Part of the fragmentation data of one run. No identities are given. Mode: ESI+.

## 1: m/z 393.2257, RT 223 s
strong (>30%): 144.0799 149.0213 250.9312 261.9329 325.0984 334.9620 346.8832 358.8620
medium (5-30%): 115.0818 147.0866 156.8905 174.1277 194.0083 201.0997 201.1195 212.0088 215.9655 236.9010 248.9489 252.9531 264.9016 268.1216 268.9827 270.8597 278.8614 280.9026 295.8576 295.9226 318.8663 330.6955 330.7896 335.0859 341.9042 350.3802 372.6907 381.9734

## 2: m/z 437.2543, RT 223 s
strong (>30%): 79.1036 114.1039 153.1339 164.9211 184.0349 196.0959 263.0164 276.1658 282.8373 290.9755 303.0490 309.9518 314.3650 321.1592 325.8704 326.7908 331.2097 337.8569 339.1789 340.8010 363.1997 373.0981 378.8949 380.9122 383.8468 384.8730 388.9014 420.2297 433.7895
medium (5-30%): 372.8368 374.0753

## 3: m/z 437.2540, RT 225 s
strong (>30%): 109.1021 195.0244 203.0209 250.9913 258.0851 262.7487 272.9965 275.0854 301.0222 303.8432 311.1375 311.9877 318.7918 320.1579 324.0336 329.0726 336.7459 340.1218 343.2343 348.1635 352.3802 352.8661 368.8203 368.8585 391.8944 398.8876 411.0474 412.8370 412.8814
medium (5-30%): 290.0699 302.8829 325.0196 434.4657

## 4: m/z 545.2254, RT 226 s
strong (>30%): 136.0718 205.1394 253.0992 254.0754 267.1127 308.1293 312.1005 336.1402 354.1491 384.1438 384.9400 396.8473 408.8636 494.5989
medium (5-30%): 146.0579 176.9178 194.1251 199.8910 199.9670 269.1202 292.1178 321.1169 338.1136 361.8323 362.1844 367.0453 372.8450 377.9701 380.0470 400.1570 412.4694 429.1679 442.9999 447.8390 471.1966 500.1807

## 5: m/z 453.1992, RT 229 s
strong (>30%): 316.8506 321.1222 408.1539 451.2119
medium (5-30%): 130.0726 132.1625 160.0451 160.8947 170.0106 176.8885 185.1654 209.0661 218.0386 239.0104 260.1195 263.1229 265.1301 277.1360 290.1275 301.1396 314.8630 322.1265 323.8151 338.1402 343.9832 344.1272 346.9131 348.8732 355.1617 379.1819 388.3328 394.2107 413.3305 417.8668 421.1281 447.4006

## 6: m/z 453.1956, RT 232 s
strong (>30%): 265.1342 321.1233 451.2522
medium (5-30%): 248.0612 248.1113 260.1099 263.1145 265.1092 277.1361 278.1973 290.1344 292.1418 293.1307 301.0983 309.1606 309.9766 316.1358 320.1367 321.1917 322.1285 331.9276 338.1463 342.2285 342.9468 346.1055 346.1610 371.3551 373.3100 373.8678 379.1316 380.1826 392.8486 395.3102 408.1571 414.8592 435.2876

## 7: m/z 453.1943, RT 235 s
strong (>30%): 321.1223
medium (5-30%): 248.1076 251.1141 258.0867 260.1122 263.1162 264.1176 265.1326 274.0847 277.1294 278.1366 292.1461 303.1132 319.1454 322.1296 323.1212 334.1523 338.1493 345.1156 346.1503 352.1671 372.1291 373.1142 373.8374 390.1400 408.1542 451.2581
weak (<5%): 205.0938 233.9088 266.1454 288.9019 321.2562 407.1830 409.1560 415.4622 425.1745

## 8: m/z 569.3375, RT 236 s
strong (>30%): 179.1219 183.0322 388.8235 394.9939 405.8627 412.9829 422.8252 426.9895 429.4195 433.8689 440.7782 443.8129 473.1341 475.1537 492.4367 494.7936 502.9556 504.9528 509.8262 532.7508 551.8742 567.6443
medium (5-30%): 419.8714 419.9040 434.9391 492.7769

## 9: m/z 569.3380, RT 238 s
strong (>30%): 134.0938 184.1781 286.2519 299.9250 300.8944 329.2169 364.0121 373.3482 378.8369 380.9978 413.8080 419.8301 424.9474 426.4586 445.0124 447.3920 463.1599 465.1238 467.8751 470.9541 484.7547 518.8215 539.2705 540.2369 561.7692 564.0974 567.3306
medium (5-30%): 448.1038 562.0476

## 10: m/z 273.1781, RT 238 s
strong (>30%): 174.0909 184.1104 185.1203 198.9560 210.9495 215.1474 216.9407 236.9440 239.1642 250.9250
medium (5-30%): 57.0377 113.0815 115.9997 117.0675 128.9875 140.9200 145.0947 147.0818 172.1060 175.0929 176.9493 186.1245 198.0294 198.1248 198.9204 199.1317 208.9308 213.9026 234.9471 238.1496 239.9282 241.8342 256.1666 259.0195 262.9455 273.1741

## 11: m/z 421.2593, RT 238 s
strong (>30%): 189.0312 198.8509 214.8672 234.8683 236.9072 237.0696 242.9094 245.2976 254.0750 276.9768 277.9516 295.0229 306.8481 309.1674 316.8544 327.0125 334.8674 335.1115 337.9192 364.9278 377.0377 381.3514 419.1737 419.2227
medium (5-30%): 52.0443 92.8605 250.9187 258.2769 366.2141

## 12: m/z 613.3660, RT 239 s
strong (>30%): 274.9371 349.9450 356.8068 362.8059 389.0158 389.4360 405.0131 411.9804 417.0091 423.5007 428.8463 431.6537 433.1685 464.3177 466.8559 472.0221 503.9961 505.4046 571.0541 572.7772 607.1950 609.0748 611.2823
medium (5-30%): 550.3743 606.8321 611.4054 611.5974

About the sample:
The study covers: Acropora, Porites
MS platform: maXis
Study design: Coral holobionts on remote reef islands were sampled along transects across the interface with competing algae or other corals. Samples A to E run from coral, through the interaction zone, into the competitor. The study tests how self versus non-self interactions change the coral metabolome.
Preparation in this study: Tissue discs extracted in 70% methanol/30% water; Bruker maXis qTOF, water-acetonitrile gradient with 0.1% formic acid, 0.5 ml/min, positive mode data-dependent MS/MS.
Run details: transect sample: C; material: coral or algae tissue disc; method: maXis qTOF positive mode; extract: 70% methanol; setting: Starbuck island
Study: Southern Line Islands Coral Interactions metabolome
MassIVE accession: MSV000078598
